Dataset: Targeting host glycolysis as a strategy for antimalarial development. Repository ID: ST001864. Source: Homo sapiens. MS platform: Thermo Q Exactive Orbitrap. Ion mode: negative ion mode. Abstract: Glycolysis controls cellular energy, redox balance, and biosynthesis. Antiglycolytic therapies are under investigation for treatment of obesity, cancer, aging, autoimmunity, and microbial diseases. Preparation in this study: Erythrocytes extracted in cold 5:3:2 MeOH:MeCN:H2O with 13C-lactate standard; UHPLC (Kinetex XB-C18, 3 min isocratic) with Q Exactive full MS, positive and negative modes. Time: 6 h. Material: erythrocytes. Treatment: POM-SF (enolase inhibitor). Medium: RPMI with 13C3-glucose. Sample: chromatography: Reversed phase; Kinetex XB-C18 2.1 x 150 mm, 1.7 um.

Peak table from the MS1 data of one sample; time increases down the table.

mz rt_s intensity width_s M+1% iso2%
116.931 5 6.9e3 5 - -
101.006 6 6.7e3 18 - -
191.073 7 7.2e3 25 - -
237.973 9 7.7e3 4 - -
183.004 10 5.3e3 7 - -
173.055 10 6.7e3 18 - -
172.097 10 6.4e3 20 - -
183.138 10 5.4e3 7 - -
95.978 11 7.4e3 34 - -
218.958 11 6.2e3 12 - -
235.961 11 6.0e3 6 - -
66.016 13 5.4e3 10 - -
106.979 14 7.0e3 27 - -
192.077 14 6.0e3 6 - -
434.265 15 7.9e3 9 - -
61.988 15 7.2e3 14 - -
60.007 15 5.9e3 9 - -
219.175 15 5.8e3 15 - -
195.051 15 5.6e3 5 - -
115.001 16 5.9e3 6 - -
61.988 16 5.7e3 9 - -
116.042 17 7.0e3 10 - -
178.042 17 6.7e3 5 - -
130.057 17 6.4e3 9 - -
118.049 17 5.4e3 4 - -
151.061 18 7.3e3 13 - -
157.097 18 5.0e3 8 - -
178.971 18 6.8e3 22 - -
130.094 18 5.9e3 12 - -
203.022 19 7.9e3 17 - -
175.995 19 7.9e3 14 - -
227.986 19 7.1e3 6 - -
178.050 19 6.9e3 25 - -
151.013 19 6.8e3 3 - -
111.007 19 5.9e3 7 - -
180.058 20 7.7e3 11 - -
116.931 21 7.0e3 8 - -
205.072 21 6.1e3 4 - -
201.112 22 7.4e3 12 - -
172.957 22 7.3e3 13 - -
131.008 22 6.8e3 31 - -
121.050 23 7.2e3 33 - -
237.062 23 6.9e3 7 - -
143.081 23 6.6e3 21 - -
153.040 23 5.9e3 12 - -
168.065 23 5.8e3 12 - -
94.039 23 5.7e3 10 - -
210.930 24 7.8e3 14 - -
195.076 24 6.6e3 13 - -
183.004 24 6.0e3 6 - -
200.173 25 7.4e3 35 - -
159.014 25 6.7e3 5 - -
260.103 25 5.8e3 4 - -
116.042 26 7.8e3 44 - -
209.067 26 5.7e3 6 - -
118.049 26 6.3e3 9 - -
168.077 28 6.6e3 11 - -
186.051 29 8.2e3 53 - -
123.044 29 6.3e3 11 - -
99.055 30 7.5e3 12 - -
285.083 30 5.6e3 5 - -
151.013 31 5.9e3 13 - -
82.016 31 5.4e3 10 - -
318.974 32 7.2e3 10 - -
171.065 32 6.0e3 10 - -
201.112 33 8.2e3 12 - -
165.029 33 7.3e3 11 - -
138.038 33 6.8e3 12 - -
209.057 33 6.5e3 9 - -
123.038 33 6.3e3 15 - -
162.099 33 6.2e3 6 - -
108.055 33 5.8e3 21 - -
149.023 33 5.1e3 8 - -
129.065 33 7.9e3 31 - -
125.070 33 7.2e3 37 - -
198.051 33 6.9e3 40 - -
107.925 33 6.3e3 13 - -
180.058 34 8.1e3 6 - -
219.098 34 6.3e3 11 - -
197.092 35 7.5e3 21 - -
73.019 36 8.0e3 59 - -
155.070 37 7.9e3 59 - -
94.039 37 6.3e3 4 - -
123.030 38 5.9e3 7 - -
88.010 38 5.4e3 11 - -
210.060 39 7.6e3 14 - -
207.967 39 6.4e3 6 - -
86.000 41 7.7e3 52 - -
141.010 41 6.1e3 9 - -
159.065 42 7.9e3 25 - -
172.957 42 7.8e3 18 - -
125.927 42 7.6e3 11 - -
185.081 42 7.6e3 44 - -
77.012 42 7.4e3 19 - -
178.971 42 7.0e3 5 - -
63.991 42 6.6e3 19 - -
195.051 42 6.4e3 17 - -
178.050 42 6.3e3 9 - -
260.104 42 6.2e3 20 - -
168.029 42 6.1e3 5 - -
